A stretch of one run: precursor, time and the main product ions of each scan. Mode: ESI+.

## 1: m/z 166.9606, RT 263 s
<peak mz="74.930" i="8"/>
<peak mz="84.961" i="30"/>
<peak mz="88.952" i="12"/>
<peak mz="91.967" i="12"/>
<peak mz="104.949" i="9"/>
<peak mz="104.967" i="9"/>
<peak mz="119.038" i="10"/>
<peak mz="120.953" i="100"/>
<peak mz="148.951" i="8"/>
<peak mz="163.970" i="8"/>

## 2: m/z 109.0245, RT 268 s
<peak mz="58.954" i="9"/>
<peak mz="61.948" i="3"/>
<peak mz="69.033" i="9"/>
<peak mz="76.927" i="26"/>
<peak mz="76.996" i="3"/>
<peak mz="79.014" i="34"/>
<peak mz="83.956" i="15"/>
<peak mz="86.005" i="4"/>
<peak mz="90.980" i="16"/>
<peak mz="109.025" i="100"/>

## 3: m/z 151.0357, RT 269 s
<peak mz="65.004" i="7"/>
<peak mz="73.005" i="9"/>
<peak mz="75.001" i="13"/>
<peak mz="84.957" i="9"/>
<peak mz="86.956" i="17"/>
<peak mz="88.999" i="10"/>
<peak mz="100.932" i="12"/>
<peak mz="103.014" i="100"/>
<peak mz="132.903" i="9"/>
<peak mz="133.024" i="31"/>

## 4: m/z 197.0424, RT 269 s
<peak mz="84.959" i="100"/>
<peak mz="98.982" i="17"/>
<peak mz="102.970" i="26"/>
<peak mz="115.005" i="33"/>
<peak mz="134.912" i="17"/>
<peak mz="136.930" i="38"/>
<peak mz="140.919" i="22"/>
<peak mz="146.958" i="48"/>
<peak mz="147.037" i="19"/>
<peak mz="178.877" i="25"/>

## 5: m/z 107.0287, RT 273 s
<peak mz="74.930" i="30"/>
<peak mz="77.016" i="24"/>
<peak mz="77.036" i="7"/>
<peak mz="78.960" i="4"/>
<peak mz="88.950" i="2"/>
<peak mz="88.963" i="7"/>
<peak mz="89.016" i="5"/>
<peak mz="97.957" i="22"/>
<peak mz="105.011" i="8"/>
<peak mz="107.028" i="100"/>

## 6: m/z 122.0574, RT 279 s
<peak mz="56.965" i="9"/>
<peak mz="58.953" i="19"/>
<peak mz="61.951" i="16"/>
<peak mz="62.981" i="15"/>
<peak mz="64.953" i="19"/>
<peak mz="89.957" i="35"/>
<peak mz="89.983" i="20"/>
<peak mz="103.966" i="15"/>
<peak mz="105.101" i="3"/>
<peak mz="118.920" i="100"/>

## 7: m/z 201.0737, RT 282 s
<peak mz="73.951" i="3"/>
<peak mz="74.059" i="19"/>
<peak mz="84.957" i="15"/>
<peak mz="112.074" i="14"/>
<peak mz="122.960" i="6"/>
<peak mz="136.932" i="100"/>
<peak mz="138.125" i="3"/>
<peak mz="140.948" i="13"/>
<peak mz="140.962" i="8"/>
<peak mz="201.075" i="96"/>

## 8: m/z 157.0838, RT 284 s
<peak mz="60.951" i="41"/>
<peak mz="74.930" i="61"/>
<peak mz="75.001" i="13"/>
<peak mz="84.977" i="40"/>
<peak mz="95.009" i="11"/>
<peak mz="95.037" i="13"/>
<peak mz="110.978" i="13"/>
<peak mz="138.926" i="16"/>
<peak mz="138.950" i="16"/>
<peak mz="157.083" i="100"/>

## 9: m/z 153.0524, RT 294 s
<peak mz="72.988" i="40"/>
<peak mz="84.962" i="78"/>
<peak mz="88.954" i="82"/>
<peak mz="93.012" i="25"/>
<peak mz="97.932" i="35"/>
<peak mz="103.996" i="28"/>
<peak mz="104.957" i="95"/>
<peak mz="120.955" i="98"/>
<peak mz="122.971" i="100"/>
<peak mz="136.038" i="39"/>

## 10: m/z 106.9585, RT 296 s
<peak mz="59.009" i="14"/>
<peak mz="69.958" i="14"/>
<peak mz="74.931" i="100"/>
<peak mz="75.002" i="19"/>
<peak mz="77.017" i="73"/>
<peak mz="88.952" i="9"/>
<peak mz="89.017" i="12"/>
<peak mz="93.014" i="6"/>
<peak mz="97.960" i="14"/>
<peak mz="105.017" i="8"/>

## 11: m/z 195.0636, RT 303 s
<peak mz="58.065" i="14"/>
<peak mz="82.982" i="7"/>
<peak mz="84.960" i="100"/>
<peak mz="98.987" i="20"/>
<peak mz="112.970" i="8"/>
<peak mz="139.927" i="12"/>
<peak mz="147.021" i="17"/>
<peak mz="148.957" i="10"/>
<peak mz="159.064" i="7"/>
<peak mz="176.905" i="7"/>

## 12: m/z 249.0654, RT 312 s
<peak mz="61.038" i="15"/>
<peak mz="84.961" i="13"/>
<peak mz="115.007" i="48"/>
<peak mz="159.033" i="66"/>
<peak mz="163.888" i="13"/>
<peak mz="182.937" i="18"/>
<peak mz="184.913" i="12"/>
<peak mz="198.931" i="17"/>
<peak mz="203.060" i="100"/>
<peak mz="212.948" i="22"/>

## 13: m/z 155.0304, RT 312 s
<peak mz="75.002" i="11"/>
<peak mz="76.998" i="21"/>
<peak mz="90.903" i="19"/>
<peak mz="90.980" i="21"/>
<peak mz="95.009" i="100"/>
<peak mz="106.954" i="13"/>
<peak mz="118.922" i="24"/>
<peak mz="124.965" i="14"/>
<peak mz="136.930" i="24"/>
<peak mz="137.008" i="8"/>

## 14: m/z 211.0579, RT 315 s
<peak mz="84.959" i="98"/>
<peak mz="112.991" i="63"/>
<peak mz="118.013" i="28"/>
<peak mz="118.925" i="42"/>
<peak mz="157.909" i="53"/>
<peak mz="164.959" i="29"/>
<peak mz="173.027" i="34"/>
<peak mz="174.878" i="32"/>
<peak mz="201.896" i="25"/>
<peak mz="211.061" i="100"/>

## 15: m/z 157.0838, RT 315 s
<peak mz="74.931" i="11"/>
<peak mz="101.034" i="38"/>
<peak mz="157.080" i="100"/>

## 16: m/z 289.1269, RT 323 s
<peak mz="171.014" i="7"/>
<peak mz="220.885" i="6"/>
<peak mz="224.911" i="12"/>
<peak mz="229.861" i="6"/>
<peak mz="229.894" i="6"/>
<peak mz="247.856" i="6"/>
<peak mz="270.862" i="9"/>
<peak mz="270.886" i="7"/>
<peak mz="271.943" i="12"/>
<peak mz="289.126" i="100"/>

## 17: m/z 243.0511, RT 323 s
<peak mz="139.007" i="100"/>
<peak mz="178.897" i="32"/>
<peak mz="192.904" i="45"/>
<peak mz="196.868" i="22"/>
<peak mz="196.920" i="42"/>
<peak mz="196.991" i="27"/>
<peak mz="199.894" i="41"/>
<peak mz="210.909" i="33"/>
<peak mz="224.930" i="32"/>
<peak mz="224.950" i="28"/>

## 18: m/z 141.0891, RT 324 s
<peak mz="59.008" i="15"/>
<peak mz="68.982" i="44"/>
<peak mz="76.928" i="100"/>
<peak mz="78.983" i="20"/>
<peak mz="79.013" i="46"/>
<peak mz="90.979" i="21"/>
<peak mz="109.024" i="14"/>
<peak mz="109.926" i="17"/>
<peak mz="122.947" i="33"/>
<peak mz="122.991" i="19"/>

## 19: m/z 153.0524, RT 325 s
<peak mz="88.952" i="100"/>
<peak mz="89.018" i="19"/>
<peak mz="90.994" i="47"/>
<peak mz="93.012" i="10"/>
<peak mz="104.957" i="54"/>
<peak mz="118.916" i="9"/>
<peak mz="120.952" i="12"/>
<peak mz="122.971" i="59"/>
<peak mz="123.152" i="10"/>
<peak mz="136.929" i="43"/>

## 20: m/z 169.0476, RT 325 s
<peak mz="60.938" i="7"/>
<peak mz="88.999" i="10"/>
<peak mz="101.006" i="9"/>
<peak mz="103.014" i="8"/>
<peak mz="108.972" i="7"/>
<peak mz="118.920" i="28"/>
<peak mz="119.007" i="11"/>
<peak mz="122.945" i="15"/>
<peak mz="136.931" i="100"/>
<peak mz="151.004" i="6"/>

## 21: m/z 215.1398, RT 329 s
<peak mz="55.053" i="9"/>
<peak mz="83.084" i="15"/>
<peak mz="84.960" i="28"/>
<peak mz="118.921" i="15"/>
<peak mz="133.062" i="24"/>
<peak mz="136.932" i="100"/>
<peak mz="140.918" i="27"/>
<peak mz="145.059" i="18"/>
<peak mz="169.018" i="11"/>
<peak mz="196.901" i="14"/>

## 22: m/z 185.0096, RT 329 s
<peak mz="74.933" i="56"/>
<peak mz="74.984" i="63"/>
<peak mz="120.952" i="30"/>
<peak mz="122.969" i="93"/>
<peak mz="123.013" i="100"/>
<peak mz="136.984" i="75"/>
<peak mz="152.902" i="46"/>
<peak mz="152.982" i="45"/>
<peak mz="167.004" i="55"/>
<peak mz="167.065" i="26"/>

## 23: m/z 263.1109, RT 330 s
<peak mz="198.938" i="11"/>
<peak mz="226.890" i="21"/>
<peak mz="230.927" i="10"/>
<peak mz="231.019" i="17"/>
<peak mz="232.017" i="9"/>
<peak mz="244.928" i="14"/>
<peak mz="244.972" i="26"/>
<peak mz="245.096" i="9"/>
<peak mz="246.015" i="10"/>
<peak mz="263.113" i="100"/>

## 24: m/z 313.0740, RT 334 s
<peak mz="56.963" i="3"/>
<peak mz="100.989" i="4"/>
<peak mz="145.020" i="8"/>
<peak mz="180.076" i="4"/>
<peak mz="189.043" i="30"/>
<peak mz="233.069" i="37"/>
<peak mz="259.085" i="6"/>
<peak mz="267.849" i="5"/>
<peak mz="277.096" i="100"/>
<peak mz="278.097" i="5"/>

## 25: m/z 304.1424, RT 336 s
<peak mz="215.025" i="4"/>
<peak mz="216.118" i="3"/>
<peak mz="259.014" i="8"/>
<peak mz="272.909" i="3"/>
<peak mz="278.856" i="2"/>
<peak mz="285.898" i="4"/>
<peak mz="286.876" i="3"/>
<peak mz="287.009" i="4"/>
<peak mz="287.916" i="2"/>
<peak mz="304.143" i="100"/>

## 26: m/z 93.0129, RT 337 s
<peak mz="60.949" i="3"/>
<peak mz="60.986" i="3"/>
<peak mz="68.983" i="2"/>
<peak mz="70.009" i="1"/>
<peak mz="74.930" i="3"/>
<peak mz="75.002" i="32"/>
<peak mz="83.986" i="6"/>
<peak mz="84.957" i="1"/>
<peak mz="90.993" i="1"/>
<peak mz="93.013" i="100"/>

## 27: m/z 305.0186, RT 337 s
<peak mz="122.987" i="7"/>
<peak mz="150.972" i="34"/>
<peak mz="154.999" i="10"/>
<peak mz="169.018" i="46"/>
<peak mz="197.012" i="47"/>
<peak mz="198.993" i="6"/>
<peak mz="215.026" i="12"/>
<peak mz="242.979" i="6"/>
<peak mz="252.922" i="6"/>
<peak mz="287.129" i="100"/>

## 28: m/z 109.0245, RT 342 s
<peak mz="76.928" i="24"/>
<peak mz="76.995" i="1"/>
<peak mz="79.001" i="2"/>
<peak mz="79.016" i="13"/>
<peak mz="80.921" i="2"/>
<peak mz="84.959" i="7"/>
<peak mz="90.979" i="13"/>
<peak mz="101.009" i="6"/>
<peak mz="107.007" i="2"/>
<peak mz="109.025" i="100"/>

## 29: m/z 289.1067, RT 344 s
<peak mz="84.962" i="10"/>
<peak mz="130.162" i="9"/>
<peak mz="143.020" i="7"/>
<peak mz="180.894" i="8"/>
<peak mz="220.884" i="14"/>
<peak mz="242.942" i="10"/>
<peak mz="245.098" i="8"/>
<peak mz="247.943" i="9"/>
<peak mz="250.908" i="8"/>
<peak mz="289.111" i="100"/>

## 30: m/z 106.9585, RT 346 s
<peak mz="56.966" i="18"/>
<peak mz="62.956" i="3"/>
<peak mz="74.931" i="100"/>
<peak mz="75.002" i="21"/>
<peak mz="77.017" i="91"/>
<peak mz="79.053" i="8"/>
<peak mz="88.952" i="9"/>
<peak mz="89.020" i="22"/>
<peak mz="97.956" i="13"/>
<peak mz="106.958" i="78"/>

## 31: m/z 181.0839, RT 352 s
<peak mz="84.959" i="35"/>
<peak mz="116.987" i="42"/>
<peak mz="134.943" i="17"/>
<peak mz="146.913" i="16"/>
<peak mz="148.907" i="17"/>
<peak mz="149.010" i="34"/>
<peak mz="162.937" i="40"/>
<peak mz="162.993" i="34"/>
<peak mz="163.016" i="60"/>
<peak mz="181.084" i="100"/>

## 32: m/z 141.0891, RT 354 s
<peak mz="68.981" i="14"/>
<peak mz="70.978" i="10"/>
<peak mz="76.928" i="100"/>
<peak mz="94.964" i="27"/>
<peak mz="95.004" i="29"/>
<peak mz="97.032" i="7"/>
<peak mz="100.967" i="5"/>
<peak mz="122.915" i="37"/>

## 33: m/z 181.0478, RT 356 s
<peak mz="84.960" i="35"/>
<peak mz="116.986" i="38"/>
<peak mz="130.965" i="15"/>
<peak mz="134.941" i="25"/>
<peak mz="148.970" i="7"/>
<peak mz="149.007" i="32"/>
<peak mz="160.984" i="6"/>
<peak mz="162.936" i="46"/>
<peak mz="163.934" i="8"/>
<peak mz="181.047" i="100"/>

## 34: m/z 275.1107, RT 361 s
<peak mz="84.960" i="13"/>
<peak mz="117.076" i="14"/>
<peak mz="125.096" i="8"/>
<peak mz="165.093" i="9"/>
<peak mz="198.892" i="8"/>
<peak mz="210.831" i="11"/>
<peak mz="224.911" i="14"/>
<peak mz="243.084" i="100"/>
<peak mz="257.957" i="11"/>
<peak mz="275.111" i="32"/>

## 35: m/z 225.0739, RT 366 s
<peak mz="84.960" i="100"/>
<peak mz="95.027" i="59"/>
<peak mz="116.928" i="39"/>
<peak mz="139.051" i="73"/>
<peak mz="153.021" i="44"/>
<peak mz="161.028" i="77"/>
<peak mz="179.106" i="49"/>
<peak mz="188.932" i="44"/>
<peak mz="206.931" i="47"/>
<peak mz="225.076" i="87"/>

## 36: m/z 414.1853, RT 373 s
<peak mz="150.894" i="6"/>
<peak mz="152.038" i="8"/>
<peak mz="188.015" i="58"/>
<peak mz="204.885" i="6"/>
<peak mz="236.005" i="5"/>
<peak mz="265.121" i="16"/>
<peak mz="301.100" i="100"/>
<peak mz="302.879" i="4"/>
<peak mz="315.314" i="5"/>
<peak mz="346.818" i="6"/>

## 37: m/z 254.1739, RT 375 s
<peak mz="84.960" i="17"/>
<peak mz="136.074" i="100"/>
<peak mz="141.088" i="68"/>
<peak mz="169.929" i="12"/>
<peak mz="175.997" i="11"/>
<peak mz="191.888" i="20"/>
<peak mz="195.913" i="17"/>
<peak mz="218.934" i="23"/>
<peak mz="221.929" i="12"/>
<peak mz="222.923" i="14"/>

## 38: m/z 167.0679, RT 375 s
<peak mz="58.960" i="21"/>
<peak mz="61.028" i="22"/>
<peak mz="84.961" i="55"/>
<peak mz="88.952" i="92"/>
<peak mz="104.958" i="16"/>
<peak mz="106.973" i="100"/>
<peak mz="120.953" i="57"/>
<peak mz="135.023" i="34"/>
<peak mz="136.982" i="15"/>
<peak mz="149.023" i="29"/>

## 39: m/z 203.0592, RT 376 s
<peak mz="84.960" i="16"/>
<peak mz="111.007" i="11"/>
<peak mz="122.969" i="28"/>
<peak mz="134.944" i="24"/>
<peak mz="138.933" i="12"/>
<peak mz="138.966" i="24"/>
<peak mz="143.162" i="14"/>
<peak mz="152.979" i="100"/>
<peak mz="166.995" i="23"/>
<peak mz="170.988" i="14"/>

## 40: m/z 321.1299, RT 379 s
<peak mz="83.011" i="7"/>
<peak mz="145.018" i="11"/>
<peak mz="189.044" i="39"/>
<peak mz="215.064" i="10"/>
<peak mz="233.070" i="100"/>
<peak mz="259.083" i="14"/>
<peak mz="270.852" i="8"/>
<peak mz="277.097" i="80"/>
<peak mz="303.141" i="40"/>
<peak mz="321.128" i="57"/>

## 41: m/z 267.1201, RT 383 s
<peak mz="107.048" i="15"/>
<peak mz="111.041" i="13"/>
<peak mz="120.995" i="12"/>
<peak mz="161.091" i="30"/>
<peak mz="179.104" i="45"/>
<peak mz="186.901" i="12"/>
<peak mz="188.943" i="19"/>
<peak mz="203.105" i="24"/>
<peak mz="221.112" i="21"/>
<peak mz="267.121" i="100"/>

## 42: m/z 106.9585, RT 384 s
<peak mz="58.956" i="5"/>
<peak mz="58.968" i="10"/>
<peak mz="59.007" i="59"/>
<peak mz="66.018" i="7"/>
<peak mz="74.931" i="99"/>
<peak mz="75.001" i="100"/>
<peak mz="77.019" i="35"/>
<peak mz="88.952" i="28"/>
<peak mz="89.018" i="30"/>
<peak mz="97.959" i="6"/>

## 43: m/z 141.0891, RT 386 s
<peak mz="58.063" i="100"/>
<peak mz="76.927" i="90"/>
<peak mz="79.012" i="91"/>
<peak mz="90.979" i="35"/>
<peak mz="122.923" i="44"/>
<peak mz="134.965" i="27"/>

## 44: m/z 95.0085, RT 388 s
<peak mz="62.950" i="8"/>
<peak mz="75.000" i="5"/>
<peak mz="76.998" i="13"/>
<peak mz="88.951" i="4"/>
<peak mz="92.993" i="12"/>
<peak mz="95.009" i="100"/>

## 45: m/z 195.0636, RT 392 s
<peak mz="130.965" i="13"/>
<peak mz="136.071" i="8"/>
<peak mz="148.939" i="7"/>
<peak mz="148.952" i="6"/>
<peak mz="162.993" i="14"/>
<peak mz="167.923" i="6"/>
<peak mz="177.032" i="6"/>
<peak mz="177.047" i="7"/>
<peak mz="185.938" i="10"/>
<peak mz="195.063" i="100"/>

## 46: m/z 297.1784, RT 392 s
<peak mz="72.080" i="6"/>
<peak mz="109.064" i="7"/>
<peak mz="119.084" i="6"/>
<peak mz="191.102" i="7"/>
<peak mz="209.080" i="7"/>
<peak mz="209.115" i="6"/>
<peak mz="210.856" i="6"/>
<peak mz="228.958" i="5"/>
<peak mz="265.153" i="100"/>
<peak mz="297.177" i="14"/>

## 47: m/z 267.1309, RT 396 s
<peak mz="73.030" i="100"/>
<peak mz="84.960" i="19"/>
<peak mz="89.060" i="56"/>
<peak mz="111.004" i="20"/>
<peak mz="123.042" i="26"/>
<peak mz="134.961" i="17"/>
<peak mz="179.106" i="48"/>
<peak mz="209.077" i="21"/>
<peak mz="216.944" i="41"/>
<peak mz="234.863" i="22"/>

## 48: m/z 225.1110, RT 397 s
<peak mz="84.961" i="82"/>
<peak mz="88.952" i="45"/>
<peak mz="136.932" i="33"/>
<peak mz="173.924" i="31"/>
<peak mz="176.926" i="56"/>
<peak mz="189.943" i="37"/>
<peak mz="192.938" i="55"/>
<peak mz="198.892" i="40"/>
<peak mz="207.049" i="45"/>
<peak mz="225.111" i="100"/>

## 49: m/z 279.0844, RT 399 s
<peak mz="136.930" i="22"/>
<peak mz="147.084" i="22"/>
<peak mz="173.050" i="23"/>
<peak mz="210.909" i="24"/>
<peak mz="214.942" i="34"/>
<peak mz="226.902" i="34"/>
<peak mz="228.920" i="29"/>
<peak mz="261.228" i="23"/>
<peak mz="270.077" i="52"/>
<peak mz="279.083" i="100"/>

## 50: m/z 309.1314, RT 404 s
<peak mz="84.959" i="10"/>
<peak mz="111.007" i="9"/>
<peak mz="125.020" i="10"/>
<peak mz="135.046" i="9"/>
<peak mz="207.101" i="12"/>
<peak mz="230.879" i="13"/>
<peak mz="240.845" i="11"/>
<peak mz="244.841" i="10"/>
<peak mz="291.118" i="8"/>
<peak mz="309.131" i="100"/>

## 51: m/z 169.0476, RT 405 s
<peak mz="58.960" i="6"/>
<peak mz="68.983" i="8"/>
<peak mz="88.998" i="13"/>
<peak mz="90.948" i="8"/>
<peak mz="95.007" i="7"/>
<peak mz="103.014" i="16"/>
<peak mz="118.921" i="52"/>
<peak mz="119.010" i="19"/>
<peak mz="121.011" i="11"/>
<peak mz="136.932" i="100"/>

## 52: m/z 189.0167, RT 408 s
<peak mz="84.960" i="100"/>
<peak mz="116.931" i="25"/>
<peak mz="127.010" i="32"/>
<peak mz="129.009" i="28"/>
<peak mz="138.975" i="60"/>
<peak mz="140.965" i="41"/>
<peak mz="144.100" i="52"/>
<peak mz="144.926" i="39"/>
<peak mz="160.912" i="43"/>
<peak mz="171.003" i="28"/>

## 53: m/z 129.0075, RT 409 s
<peak mz="56.942" i="45"/>
<peak mz="64.996" i="9"/>
<peak mz="68.982" i="11"/>
<peak mz="70.979" i="9"/>
<peak mz="76.997" i="16"/>
<peak mz="78.985" i="13"/>
<peak mz="79.014" i="33"/>
<peak mz="84.960" i="17"/>
<peak mz="85.025" i="16"/>
<peak mz="97.005" i="100"/>

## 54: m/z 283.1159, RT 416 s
<peak mz="89.021" i="75"/>
<peak mz="183.077" i="90"/>
<peak mz="200.926" i="80"/>
<peak mz="202.895" i="68"/>
<peak mz="204.913" i="87"/>
<peak mz="213.904" i="98"/>
<peak mz="217.905" i="82"/>
<peak mz="218.937" i="86"/>
<peak mz="233.964" i="100"/>
<peak mz="254.872" i="81"/>

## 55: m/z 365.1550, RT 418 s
<peak mz="100.990" i="5"/>
<peak mz="189.044" i="6"/>
<peak mz="233.070" i="30"/>
<peak mz="259.087" i="8"/>
<peak mz="277.094" i="5"/>
<peak mz="296.298" i="4"/>
<peak mz="303.116" i="3"/>
<peak mz="321.121" i="17"/>
<peak mz="347.168" i="8"/>
<peak mz="365.157" i="100"/>

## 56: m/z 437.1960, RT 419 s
<peak mz="116.920" i="3"/>
<peak mz="375.180" i="34"/>
<peak mz="376.179" i="4"/>
<peak mz="383.929" i="5"/>
<peak mz="391.150" i="4"/>
<peak mz="393.192" i="3"/>
<peak mz="408.652" i="5"/>
<peak mz="419.190" i="19"/>
<peak mz="420.193" i="3"/>
<peak mz="437.200" i="100"/>

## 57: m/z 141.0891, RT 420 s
<peak mz="53.939" i="36"/>
<peak mz="56.964" i="34"/>
<peak mz="66.017" i="29"/>
<peak mz="76.927" i="100"/>
<peak mz="76.997" i="39"/>
<peak mz="80.948" i="23"/>
<peak mz="82.960" i="29"/>
<peak mz="85.029" i="28"/>
<peak mz="108.974" i="32"/>
<peak mz="122.914" i="29"/>

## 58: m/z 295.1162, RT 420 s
<peak mz="111.008" i="11"/>
<peak mz="125.018" i="9"/>
<peak mz="136.927" i="8"/>
<peak mz="162.043" i="13"/>
<peak mz="207.100" i="33"/>
<peak mz="215.107" i="7"/>
<peak mz="230.956" i="8"/>
<peak mz="230.976" i="9"/>
<peak mz="263.053" i="7"/>
<peak mz="295.116" i="100"/>

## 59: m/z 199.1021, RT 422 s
<peak mz="84.960" i="41"/>
<peak mz="120.953" i="100"/>
<peak mz="137.038" i="22"/>
<peak mz="138.935" i="21"/>
<peak mz="138.963" i="53"/>
<peak mz="150.963" i="35"/>
<peak mz="157.926" i="28"/>
<peak mz="162.934" i="17"/>
<peak mz="166.967" i="21"/>
<peak mz="180.977" i="35"/>

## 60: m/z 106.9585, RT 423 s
<peak mz="59.007" i="56"/>
<peak mz="70.981" i="8"/>
<peak mz="71.067" i="10"/>
<peak mz="74.931" i="96"/>
<peak mz="75.002" i="100"/>
<peak mz="77.019" i="19"/>
<peak mz="77.037" i="7"/>
<peak mz="83.011" i="9"/>
<peak mz="88.954" i="38"/>
<peak mz="89.017" i="23"/>

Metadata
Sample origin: Mus musculus
Instrument: 6545 Q-TOF LC/MS
Material: bronchoalveolar lavage fluid
Treatment: LPS ARDS plus IL4 engineered EVs
Latitude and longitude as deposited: 40.00 N, 83.02 W
Health: ARDS model
Extract: chloroform-methanol-water (1:3:1)
Data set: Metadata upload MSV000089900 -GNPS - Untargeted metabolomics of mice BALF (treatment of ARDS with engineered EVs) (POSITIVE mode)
